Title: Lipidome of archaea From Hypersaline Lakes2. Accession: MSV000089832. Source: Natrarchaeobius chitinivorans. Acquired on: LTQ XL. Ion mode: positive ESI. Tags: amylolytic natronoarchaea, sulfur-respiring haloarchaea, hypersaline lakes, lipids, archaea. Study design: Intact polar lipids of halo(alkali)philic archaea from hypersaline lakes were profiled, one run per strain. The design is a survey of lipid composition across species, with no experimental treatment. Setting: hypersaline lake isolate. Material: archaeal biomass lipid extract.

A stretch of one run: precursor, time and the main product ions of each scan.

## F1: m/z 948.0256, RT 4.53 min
   peak_mz    rel_int
---------------------
   233.133        408
   273.272        167
   291.155        496
   331.009        214
   349.154        378
   407.216        270
   465.337        185
   656.547        181
   658.530        180
   716.665        187
   830.648        167
   929.545        999
   930.518        481
   931.664        202

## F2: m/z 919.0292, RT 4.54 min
   peak_mz    rel_int
---------------------
   233.131        999
   262.006        379
   291.337        726
   299.894        369
   349.358        551
   407.227        804
   465.213        352
   482.497        394
   540.500        490
   658.660        390
   714.606        454
   772.609        533
   830.698        435
   888.711        415

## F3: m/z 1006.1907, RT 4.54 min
   peak_mz    rel_int
---------------------
   233.124        473
   272.964        171
   291.330        313
   331.148        194
   349.267        260
   407.111        410
   465.427        274
   523.190        183
   830.707        201
   832.774        162
   888.842        162
   987.510        999
   988.602        471
   989.521        264

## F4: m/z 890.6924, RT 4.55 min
   peak_mz    rel_int
---------------------
   215.126        281
   233.153        626
   272.962        183
   291.352        436
   331.109        174
   349.270        171
   407.235        378
   465.502        217
   523.397        140
   581.334        166
   714.608        157
   871.520        999
   872.548        567
   873.513        239

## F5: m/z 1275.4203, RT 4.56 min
   peak_mz    rel_int
---------------------
   291.277        215
   299.758        199
   386.827        191
   415.980        209
   465.234        190
   618.848        186
   772.669        226
   848.693        218
   888.771        196
   964.833        253
  1020.795        188
  1022.857        318
  1139.033        236
  1273.728        999

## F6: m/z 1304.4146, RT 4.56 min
   peak_mz    rel_int
---------------------
   407.162         94
   445.096         73
   482.434         85
   560.899        107
   590.121        113
   706.556         80
   732.625         73
   846.789         77
   848.887         94
   906.564         87
   962.723         78
   964.853         75
  1022.868         92
  1301.998        999

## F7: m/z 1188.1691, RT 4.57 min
   peak_mz    rel_int
---------------------
   270.940        121
   291.099        169
   386.730        123
   444.762        164
   465.330        159
   598.596        117
   619.231        183
   648.117        123
   677.217        154
   714.690        127
   793.280        147
   904.711        132
  1184.960        999
  1186.035        706

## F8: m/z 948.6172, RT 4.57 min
   peak_mz    rel_int
---------------------
   233.145        476
   262.294        135
   270.863        170
   291.356        325
   407.231        331
   465.445        288
   523.451        123
   598.610        146
   714.581        139
   772.674        140
   830.663        127
   929.450        999
   930.462        368
   931.519        211

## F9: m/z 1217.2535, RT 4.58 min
   peak_mz    rel_int
---------------------
   291.175        657
   349.304        624
   357.792        658
   407.250        422
   465.337        999
   473.924        675
   523.165        694
   677.041        478
   714.579        437
   734.953        554
   790.732        587
   793.007        549
   964.894        422
  1004.825        480

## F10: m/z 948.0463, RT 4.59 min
   peak_mz    rel_int
---------------------
   215.075        219
   233.255        510
   291.110        404
   349.342        258
   407.281        318
   465.282        267
   523.314        302
   531.868        163
   715.617        174
   888.711        198
   929.484        999
   930.654        539
   931.687        208
   945.657        216

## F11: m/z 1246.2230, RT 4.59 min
   peak_mz    rel_int
---------------------
   291.083        144
   348.960        127
   444.972        134
   465.097        162
   590.075        161
   656.534        142
   672.580        127
   730.588        143
   790.784        127
   831.670        134
   848.629        149
   906.739        143
  1080.963        146
  1244.089        999

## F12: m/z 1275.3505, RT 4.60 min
   peak_mz    rel_int
---------------------
   291.176        945
   444.922        729
   473.971        817
   523.189        598
   705.937        692
   730.658        634
   732.669        580
   735.211        562
   830.711        625
   906.835        741
  1022.918        606
  1081.198        582
  1138.987        556
  1273.167        999

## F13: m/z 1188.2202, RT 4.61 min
   peak_mz    rel_int
---------------------
   291.178        233
   299.878        143
   474.005        141
   532.001        153
   561.021        155
   598.611        150
   614.639        122
   674.531        148
   763.811        140
   788.788        122
   846.752        143
   906.537        174
  1185.029        999
  1185.907        618

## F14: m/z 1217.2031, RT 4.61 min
   peak_mz    rel_int
---------------------
   291.128        999
   328.404        606
   349.248        748
   407.169        600
   465.341        697
   502.998        624
   532.099        599
   614.512        657
   618.790        665
   730.557        589
   732.714        576
   793.318        567
   848.521        800
  1217.185        747

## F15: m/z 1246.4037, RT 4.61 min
   peak_mz    rel_int
---------------------
   291.038        196
   407.136        109
   465.219        102
   474.148        122
   532.069        122
   648.151        141
   730.492        118
   793.082        147
   822.057        105
   846.767        130
   848.665        117
   906.801        125
  1022.771        102
  1243.972        999

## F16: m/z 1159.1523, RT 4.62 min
   peak_mz    rel_int
---------------------
   233.138        683
   291.041        901
   299.694        999
   328.775        920
   386.904        810
   444.927        936
   523.347        797
   531.935        903
   590.081        799
   619.226        776
   790.730        628
   848.800        645
   880.242        830
  1156.019        976

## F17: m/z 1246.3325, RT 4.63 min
   peak_mz    rel_int
---------------------
   328.850         85
   407.199         89
   523.345        107
   532.077         83
   561.143         92
   590.154         88
   672.548         96
   714.668         92
   730.668         90
   822.275         99
   830.601         90
   907.096        100
   962.820        108
  1244.062        999

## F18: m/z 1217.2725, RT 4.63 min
   peak_mz    rel_int
---------------------
   357.839        999
   387.024        694
   407.364        721
   473.989        724
   502.946        972
   556.562        620
   614.523        631
   706.161        780
   763.978        637
   788.759        818
   790.820        976
   822.613        615
   906.784        673
   964.735        627

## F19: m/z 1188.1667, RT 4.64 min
   peak_mz    rel_int
---------------------
   291.354        235
   357.663        145
   415.831        153
   474.041        142
   502.953        192
   590.335        181
   619.139        135
   648.067        148
   672.551        167
   788.686        145
   906.580        166
  1080.807        156
  1184.929        687
  1185.984        999

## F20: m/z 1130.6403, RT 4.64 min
   peak_mz    rel_int
---------------------
   233.111        284
   291.354        373
   299.870        239
   386.760        228
   407.367        268
   445.223        226
   465.438        219
   532.109        223
   561.063        231
   590.030        224
   618.788        273
   846.658        211
  1127.992        999
  1128.979        411

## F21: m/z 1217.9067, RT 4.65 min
   peak_mz    rel_int
---------------------
   291.246        791
   349.070        529
   407.362        513
   473.844        539
   503.101        731
   523.201        551
   540.581        477
   589.998        509
   730.612        472
   772.739        479
   788.644        575
   909.080        588
  1022.799        508
  1215.880        999

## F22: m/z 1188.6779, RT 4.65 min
   peak_mz    rel_int
---------------------
   291.160        322
   299.806        260
   349.212        230
   465.357        204
   503.154        205
   532.199        190
   764.055        201
   790.691        185
   848.700        188
   906.794        182
  1022.505        220
  1138.927        182
  1186.066        999
  1187.051        500

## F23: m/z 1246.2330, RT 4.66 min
   peak_mz    rel_int
---------------------
   348.992         67
   415.941         60
   444.979        100
   473.731         62
   523.468         64
   531.757         77
   589.886         77
   614.685         62
   677.438         62
   788.784         92
   830.673         64
  1022.836         79
  1138.979         61
  1244.076        999

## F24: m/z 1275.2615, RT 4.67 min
   peak_mz    rel_int
---------------------
   349.242        920
   540.530        534
   619.168        653
   672.453        671
   676.960        590
   772.762        502
   788.614        482
   830.680        484
   848.850        791
   906.867        582
   964.801        999
  1022.895        662
  1138.877        639
  1237.135        533

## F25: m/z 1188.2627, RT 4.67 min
   peak_mz    rel_int
---------------------
   291.060        245
   299.812        161
   328.796        165
   349.292        165
   407.148        228
   415.990        169
   465.389        157
   532.133        211
   561.011        162
   672.432        151
   677.061        186
   790.739        235
  1185.006        211
  1186.023        999

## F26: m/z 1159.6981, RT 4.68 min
   peak_mz    rel_int
---------------------
   291.066        786
   349.242        795
   407.223        659
   465.423        746
   473.870        999
   503.019        924
   560.736        677
   589.929        635
   619.039        891
   648.053        664
   672.647        578
   676.995        723
   732.607        653
  1158.098        918

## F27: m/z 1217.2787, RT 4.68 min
   peak_mz    rel_int
---------------------
   291.075        999
   407.406        637
   415.802        618
   465.080        959
   474.193        587
   672.536        546
   674.489        507
   677.160        725
   730.659        755
   732.652        647
   764.222        519
   790.753        559
   906.667        507
  1022.753        669

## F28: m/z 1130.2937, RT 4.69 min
   peak_mz    rel_int
---------------------
   233.205        225
   291.113        248
   299.782        298
   328.910        202
   357.758        310
   444.817        252
   465.283        225
   473.988        341
   560.968        328
   590.054        272
   619.199        290
   648.208        197
   764.192        262
  1127.922        999

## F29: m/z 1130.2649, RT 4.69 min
   peak_mz    rel_int
---------------------
   233.096        222
   328.657        154
   349.186        210
   386.830        145
   407.289        215
   465.329        158
   503.160        156
   523.277        161
   619.073        191
   788.759        166
   790.746        176
   793.028        147
   846.892        170
  1127.963        999

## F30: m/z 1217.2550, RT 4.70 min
   peak_mz    rel_int
---------------------
   291.240        885
   473.947        780
   560.879        717
   614.615        656
   618.974        931
   674.663        646
   714.686        655
   846.655        717
   848.703        860
   964.675        999
  1022.782        693
  1080.875        726
  1139.842        660
  1215.561        878

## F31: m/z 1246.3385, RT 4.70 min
   peak_mz    rel_int
---------------------
   291.344         43
   357.789         37
   465.016         43
   619.189         57
   648.025         37
   672.549         52
   788.630         46
   848.472         47
   888.315         45
   964.900         38
  1062.823         46
  1121.128         39
  1139.008         63
  1243.971        999

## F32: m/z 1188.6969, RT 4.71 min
   peak_mz    rel_int
---------------------
   291.345        149
   299.774        112
   328.675        113
   502.965         97
   589.980        117
   614.581         89
   648.028        248
   730.555         98
   790.573        106
   846.749        105
   848.778        117
   906.773        112
  1186.017        999
  1186.979        534

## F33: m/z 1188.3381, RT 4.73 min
   peak_mz    rel_int
---------------------
   291.304        119
   328.843        123
   416.017         69
   473.800         80
   502.989         85
   531.909         76
   589.774        116
   619.166         79
   648.187         68
   730.567        103
   732.676         67
  1022.842         79
  1185.158        135
  1185.903        999

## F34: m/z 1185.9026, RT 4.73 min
   peak_mz    rel_int
---------------------
  1125.854        999

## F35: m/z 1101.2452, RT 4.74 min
   peak_mz    rel_int
---------------------
   233.244        999
   291.022        669
   349.123        623
   465.350        632
   502.946        429
   532.036        449
   561.118        604
   614.578        498
   648.026        485
   730.721        463
   788.701        459
   846.832        438
   851.315        417
   906.666        471

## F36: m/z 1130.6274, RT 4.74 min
   peak_mz    rel_int
---------------------
   233.242        139
   291.257        182
   299.757        138
   407.322        132
   465.369        147
   482.562        136
   523.234        139
   540.525        136
   590.158        192
   619.116        158
   788.795        149
   793.187        134
  1127.922        999
  1128.957        513

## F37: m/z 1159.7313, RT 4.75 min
   peak_mz    rel_int
---------------------
   270.843        665
   291.044        711
   299.841        583
   357.797        566
   386.661        563
   445.063        564
   532.054        522
   560.971        697
   706.249        533
   735.177        999
   790.830        537
   851.299        560
   906.728        558
  1158.007        713

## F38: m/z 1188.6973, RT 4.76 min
   peak_mz    rel_int
---------------------
   291.249        141
   299.800         81
   387.118         77
   406.973         80
   503.199         93
   523.266        121
   589.867        101
   614.484        106
   647.750         77
   714.599         72
   848.604         79
   906.691         92
  1185.981        999
  1186.984        690

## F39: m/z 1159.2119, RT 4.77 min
   peak_mz    rel_int
---------------------
   270.745        999
   291.087        976
   320.023        472
   349.262        499
   357.791        637
   415.949        640
   474.076        655
   531.953        659
   598.678        608
   618.843        435
   705.877        471
   790.864        457
   793.226        499
  1022.434        435

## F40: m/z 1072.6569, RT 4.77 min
   peak_mz    rel_int
---------------------
   233.106        240
   291.244        257
   349.401        183
   357.792        149
   386.967        200
   407.211        154
   503.089        182
   532.112        232
   561.129        151
   590.044        239
   648.063        167
   677.185        148
  1069.821        999
  1070.931        301

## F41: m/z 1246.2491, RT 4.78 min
   peak_mz    rel_int
---------------------
   291.148         46
   349.144         39
   503.031         51
   590.222         36
   614.439         43
   656.561         34
   672.656         38
   735.112         45
   764.090         39
   790.608         52
   848.795         49
   880.357         44
  1138.931         39
  1244.039        999

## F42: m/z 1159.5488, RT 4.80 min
   peak_mz    rel_int
---------------------
   233.209        738
   291.132        907
   349.206        827
   357.658        824
   407.106        603
   503.101        999
   532.161        816
   561.082        691
   614.508        601
   648.047        638
   674.607        587
   732.554        605
   735.216        571
   848.771        551

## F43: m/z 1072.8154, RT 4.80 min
   peak_mz    rel_int
---------------------
   233.126        209
   262.057        225
   270.856        282
   291.221        211
   328.762        340
   357.720        243
   386.784        236
   407.043        205
   415.881        207
   465.225        170
   502.886        170
   560.807        165
  1069.860        999
  1070.868        507

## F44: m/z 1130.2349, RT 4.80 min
   peak_mz    rel_int
---------------------
   233.181        133
   291.332         93
   349.217         99
   357.942        127
   386.801        147
   407.135         92
   415.664        102
   445.121        116
   465.414        140
   619.035         94
   672.577        108
   788.503        100
   849.045         96
  1127.873        999

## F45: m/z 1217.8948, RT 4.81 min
   peak_mz    rel_int
---------------------
   291.175        801
   349.319        865
   357.788        780
   386.276        608
   465.376        999
   590.850        630
   619.149        785
   674.694        626
   772.730        648
   788.783        904
   790.837        717
   962.823        592
   964.817        799
  1022.854        706

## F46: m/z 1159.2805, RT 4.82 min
   peak_mz    rel_int
---------------------
   233.053        716
   291.130        999
   328.653        656
   349.141        788
   407.234        605
   482.426        563
   619.104        662
   674.502        624
   677.170        736
   706.204        676
   764.927        652
   846.805        560
   851.317        601
  1062.939        552

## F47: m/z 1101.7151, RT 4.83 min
   peak_mz    rel_int
---------------------
   233.097        734
   291.129        747
   349.154        736
   357.689        575
   407.230        711
   415.839        560
   465.458        672
   474.205        749
   503.098        850
   523.429        523
   532.073        999
   560.930        486
   618.981        649
   788.708        478

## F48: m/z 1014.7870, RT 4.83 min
   peak_mz    rel_int
---------------------
   233.102        871
   270.763        480
   291.186        811
   357.821        583
   386.851        549
   407.087        528
   416.036        500
   503.147        468
   532.053        599
   590.176        689
   619.044        498
   648.233        514
   677.041        497
  1012.957        999

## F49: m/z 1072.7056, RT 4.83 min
   peak_mz    rel_int
---------------------
   233.189        260
   291.178        236
   349.171        168
   386.883        217
   407.340        131
   445.057        206
   502.798        142
   531.794        131
   590.182        146
   676.869        135
   732.709        149
   906.518        131
  1069.950        999
  1070.888        491

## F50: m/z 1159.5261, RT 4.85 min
   peak_mz    rel_int
---------------------
   233.145        657
   270.755        604
   291.228        999
   328.685        657
   415.906        744
   444.778        694
   465.474        679
   474.012        865
   503.030        689
   532.058        651
   590.152        617
   672.614        680
   730.486        565
   790.834        703

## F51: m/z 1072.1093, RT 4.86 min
   peak_mz    rel_int
---------------------
   233.137        282
   291.189        177
   299.672        223
   328.890        152
   349.000        124
   407.271        226
   474.091        131
   532.054        135
   540.420        117
   619.074        139
   648.268        187
   788.699        134
   790.664        137
  1069.865        999

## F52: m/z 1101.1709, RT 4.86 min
   peak_mz    rel_int
---------------------
   233.143        979
   271.043        519
   291.225        999
   328.686        980
   386.900        820
   407.258        517
   473.893        707
   502.839        587
   523.284        559
   531.924        853
   590.034        568
   618.756        523
   647.810        508
   788.546        597

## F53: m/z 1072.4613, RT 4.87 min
   peak_mz    rel_int
---------------------
   233.129        205
   291.161        188
   349.262        161
   357.700        102
   407.292        148
   444.937        133
   473.813        121
   503.101        136
   532.050        121
   560.994        128
   618.962        124
   793.215        110
  1069.878        999
  1070.864        323

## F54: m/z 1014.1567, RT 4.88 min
   peak_mz    rel_int
---------------------
   233.250        472
   270.717        308
   291.171        263
   349.280        182
   357.840        230
   407.212        300
   444.964        231
   465.264        185
   474.059        193
   502.841        194
   531.813        145
   589.835        142
   647.936        223
  1011.849        999

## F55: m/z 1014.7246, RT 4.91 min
   peak_mz    rel_int
---------------------
   233.132        779
   291.311        744
   328.813        676
   357.725        795
   386.680        517
   407.314        633
   415.671        419
   444.982        441
   465.148        541
   474.068        621
   619.050        435
   648.195        474
  1011.793        665
  1012.895        999

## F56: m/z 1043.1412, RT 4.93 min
   peak_mz    rel_int
---------------------
   233.154        999
   262.112        450
   291.036        644
   328.858        684
   349.188        478
   386.991        512
   407.119        668
   445.151        434
   465.156        495
   474.002        549
   590.009        439
   614.544        415
   706.173        388
   790.703        405

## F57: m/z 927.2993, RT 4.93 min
   peak_mz    rel_int
---------------------
   233.136        999
   291.167        905
   299.719        481
   328.899        612
   349.130        552
   357.652        541
   386.985        833
   407.333        668
   444.752        611
   473.981        744
   503.101        665
   561.153        480
   590.126        456
   648.185        614

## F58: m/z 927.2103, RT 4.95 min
   peak_mz    rel_int
---------------------
   233.241        999
   291.077        818
   299.822        735
   349.146        518
   357.670        686
   386.934        655
   407.210        637
   415.997        501
   444.950        535
   532.116        608
   561.163        646
   589.809        396
   619.067        488
   677.100        451

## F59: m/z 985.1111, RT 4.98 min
   peak_mz    rel_int
---------------------
   233.161        999
   291.291        683
   328.787        608
   357.703        533
   386.761        663
   407.376        417
   415.746        417
   445.020        418
   465.271        440
   473.955        467
   482.545        431
   503.224        534
   590.066        670
   735.105        437

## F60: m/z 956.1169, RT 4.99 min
   peak_mz    rel_int
---------------------
   233.163        707
   270.781        600
   291.161        496
   328.661        465
   349.146        384
   357.741        568
   386.786        412
   407.212        499
   465.270        345
   473.799        419
   502.867        419
   532.211        413
   561.057        473
   953.762        999

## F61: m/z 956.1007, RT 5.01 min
   peak_mz    rel_int
---------------------
   233.179        999
   291.123        701
   328.770        646
   349.155        461
   357.799        520
   386.864        638
   407.189        662
   415.927        490
   445.015        625
   473.805        445
   503.033        393
   532.043        588
   648.057        414
   953.701        988

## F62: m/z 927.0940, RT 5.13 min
   peak_mz    rel_int
---------------------
   233.241        847
   262.242        358
   291.131        654
   299.675        999
   349.308        418
   357.654        502
   407.310        470
   415.974        555
   445.072        421
   465.242        402
   473.912        474
   531.934        357
   561.213        583
   589.862        310

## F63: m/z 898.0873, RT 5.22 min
   peak_mz    rel_int
---------------------
   233.212        999
   270.736        675
   291.105        605
   299.839        703
   328.666        448
   349.174        545
   386.653        425
   407.414        421
   415.867        520
   444.975        702
   465.229        356
   531.826        366
   561.012        492
   590.158        367

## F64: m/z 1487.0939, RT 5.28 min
   peak_mz    rel_int
---------------------
   349.196        542
   407.178        670
   465.200        590
   523.246        545
   581.191        585
   639.222        518
   697.402        471
   813.305        421
   871.359        555
   929.486        414
   987.276        574
  1103.530        435
  1469.655        999
  1470.814        580

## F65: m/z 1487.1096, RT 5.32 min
   peak_mz    rel_int
---------------------
   349.181        346
   407.201        506
   465.235        317
   523.276        462
   581.227        334
   639.332        349
   697.185        367
   755.276        323
   813.493        300
   871.380        339
   929.454        306
  1045.464        443
  1469.840        999
  1470.983        429

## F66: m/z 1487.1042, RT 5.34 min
   peak_mz    rel_int
---------------------
   349.277        649
   407.202        508
   465.246        700
   523.238        416
   581.324        498
   639.318        415
   697.380        384
   755.376        559
   813.287        469
   871.499        587
   929.431        532
  1045.547        537
  1161.541        619
  1469.734        999

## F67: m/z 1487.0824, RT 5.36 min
   peak_mz    rel_int
---------------------
   349.269        591
   407.173        578
   465.205        594
   523.299        534
   581.204        687
   639.367        517
   755.344        566
   813.297        662
   871.368        695
   929.336        555
  1045.409        585
  1103.511        484
  1469.886        999
  1470.801        340

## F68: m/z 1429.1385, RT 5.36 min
   peak_mz    rel_int
---------------------
   349.196        282
   407.263        313
   465.186        250
   523.279        196
   581.360        280
   639.268        228
   697.439        248
   755.466        226
   813.429        312
   871.473        274
   987.377        306
   988.568        152
  1411.779        999
  1412.893        330

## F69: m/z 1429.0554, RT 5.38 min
   peak_mz    rel_int
---------------------
   349.121        385
   407.329        271
   465.328        301
   523.343        309
   581.300        338
   639.257        358
   697.447        257
   755.336        373
   871.368        262
   929.406        293
   987.447        309
  1045.586        283
  1411.846        999
  1412.940        371

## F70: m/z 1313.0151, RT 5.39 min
   peak_mz    rel_int
---------------------
   291.266        209
   349.177        213
   407.287        185
   465.163        199
   523.231        154
   581.358        188
   639.368        200
   697.309        205
   755.442        138
   871.284        119
   929.664        155
   987.459        129
  1295.743        999
  1296.725        478

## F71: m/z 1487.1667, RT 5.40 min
   peak_mz    rel_int
---------------------
   349.207        774
   407.364        774
   465.400        559
   523.261        681
   581.282        763
   639.169        612
   697.359        497
   755.470        444
   813.277        559
   871.491        650
   929.198        514
  1045.542        733
  1469.940        999
  1470.895        618

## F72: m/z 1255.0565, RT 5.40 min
   peak_mz    rel_int
---------------------
   291.141        128
   349.299        168
   407.157        191
   465.235        164
   523.189        144
   581.335        130
   639.287        110
   697.251        119
   755.445        128
   813.274        128
   871.405         89
   987.257         65
  1237.660        999
  1238.700        449

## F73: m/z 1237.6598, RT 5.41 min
   peak_mz    rel_int
---------------------
   291.140        171
   349.028        448
   388.881        208
   407.420        455
   465.083        369
   483.329        137
   523.262        657
   581.455        214
   599.432        440
   639.133        193
   697.596        183
   871.444        999
  1121.994        138
  1161.784        221

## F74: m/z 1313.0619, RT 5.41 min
   peak_mz    rel_int
---------------------
   291.200        201
   349.248        192
   407.197        225
   465.278        293
   523.229        175
   639.349        148
   697.357        179
   755.430        136
   813.272        187
   871.296        177
   929.507        131
   987.231        139
  1295.782        999
  1296.886        435

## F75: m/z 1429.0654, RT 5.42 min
   peak_mz    rel_int
---------------------
   291.238        448
   349.131        410
   407.409        445
   465.231        517
   523.416        439
   581.475        334
   639.186        522
   697.427        462
   871.421        334
   929.439        383
   987.545        299
  1045.475        523
  1411.664        999
  1412.733        485

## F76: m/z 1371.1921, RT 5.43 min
   peak_mz    rel_int
---------------------
   349.183        306
   407.188        309
   465.200        314
   523.181        297
   581.271        297
   697.234        280
   755.344        297
   813.358        281
   871.342        234
   929.403        241
   987.556        257
  1045.459        222
  1353.776        999
  1354.723        467

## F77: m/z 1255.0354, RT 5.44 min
   peak_mz    rel_int
---------------------
   291.202        173
   349.245        207
   407.330        189
   465.324        193
   523.208        108
   581.273        127
   639.297        115
   697.277        130
   755.402         82
   813.407        103
   871.317         84
   929.573         95
  1237.590        999
  1238.672        434

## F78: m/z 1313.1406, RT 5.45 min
   peak_mz    rel_int
---------------------
   291.263        219
   349.296        215
   407.267        222
   465.233        251
   523.159        213
   581.215        179
   639.338        156
   697.330        177
   813.288        162
   871.385        171
   929.468        137
   987.540        156
  1295.677        999
  1296.703        519

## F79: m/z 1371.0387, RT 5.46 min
   peak_mz    rel_int
---------------------
   291.198        198
   349.319        230
   407.302        262
   465.227        305
   523.227        191
   581.306        210
   639.221        279
   697.519        165
   755.096        155
   813.460        195
   871.339        182
   929.363        179
  1353.743        999
  1354.800        523

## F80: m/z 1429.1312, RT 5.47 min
   peak_mz    rel_int
---------------------
   349.302        331
   407.322        350
   465.201        286
   523.160        298
   581.251        279
   755.287        223
   813.291        216
   871.330        293
   929.484        207
   987.533        211
  1045.506        223
  1103.447        198
  1411.676        999
  1412.830        396

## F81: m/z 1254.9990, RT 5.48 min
   peak_mz    rel_int
---------------------
   291.235        139
   349.150        191
   407.176        187
   465.307        149
   523.295        175
   581.369        114
   697.507        110
   755.290        135
   813.342        104
   871.435        134
   929.343         97
   987.369         87
  1237.744        999
  1238.700        342

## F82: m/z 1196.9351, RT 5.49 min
   peak_mz    rel_int
---------------------
   291.145        180
   349.237        176
   407.302        180
   465.132        137
   523.213        131
   581.266        113
   639.267        134
   697.396        104
   755.359        122
   813.289         73
   871.341        101
   929.501        103
  1179.692        999
  1180.780        440

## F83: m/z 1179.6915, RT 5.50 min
   peak_mz    rel_int
---------------------
   291.129        433
   349.294        722
   407.230        303
   465.310        999
   542.665        302
   561.445        282
   639.555        431
   716.804        289
   755.713        336
   812.568        595
   871.759        343
   889.798        302
   929.085        370
  1121.810        653

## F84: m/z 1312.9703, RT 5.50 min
   peak_mz    rel_int
---------------------
   291.245        259
   349.257        238
   407.056        233
   465.194        249
   523.278        197
   581.371        154
   639.338        186
   697.331        127
   813.435        133
   871.330        148
   929.412        164
   987.348        190
  1295.685        999
  1296.696        370

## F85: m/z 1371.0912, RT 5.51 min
   peak_mz    rel_int
---------------------
   349.286        305
   407.184        394
   465.369        226
   523.251        320
   581.486        320
   639.279        246
   697.294        314
   755.411        275
   813.261        328
   871.390        212
   929.338        213
   987.363        211
  1353.843        999
  1354.815        516

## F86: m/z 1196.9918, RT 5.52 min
   peak_mz    rel_int
---------------------
   291.035        174
   349.227        197
   407.213        192
   465.393         97
   523.346         99
   581.189        119
   639.370        171
   697.217        114
   755.473         92
   929.353         62
   987.420         75
  1179.068         86
  1179.684        999
  1180.744        425

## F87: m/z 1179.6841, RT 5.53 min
   peak_mz    rel_int
---------------------
   291.225        999
   331.411        261
   406.891        471
   465.482        267
   466.160        328
   523.266        242
   639.219        943
   697.184        615
   755.057        537
   813.505        287
   871.896        340
   889.909        191
  1045.885        305
  1121.827        511

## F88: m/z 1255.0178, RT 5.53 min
   peak_mz    rel_int
---------------------
   291.245        167
   349.226        173
   407.249        148
   465.262        160
   523.216        128
   581.186        131
   639.391        133
   697.466         95
   755.396         84
   813.567         76
   871.371         81
   929.451        111
  1237.697        999
  1238.700        457

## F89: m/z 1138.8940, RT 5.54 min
   peak_mz    rel_int
---------------------
   233.132         99
   291.162        144
   349.265        146
   350.309         40
   407.156        157
   465.336        108
   523.291        114
   581.361        111
   639.212         90
   697.347         77
   755.331         95
   871.504         70
  1121.698        999
  1122.681        374

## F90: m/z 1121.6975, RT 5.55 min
   peak_mz    rel_int
---------------------
   233.120        777
   291.042        664
   349.163        808
   407.315        999
   465.217        595
   523.134        759
   541.364        871
   581.270        834
   697.442        382
   755.448        841
   871.137        656
   929.413        360
   930.556        357
  1045.661        756

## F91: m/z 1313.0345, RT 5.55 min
   peak_mz    rel_int
---------------------
   291.132        236
   349.163        302
   407.207        248
   465.206        249
   523.337        198
   581.175        143
   639.366        182
   697.421        259
   755.339        190
   813.282        175
   929.487        164
  1045.336        140
  1295.655        999
  1296.864        537
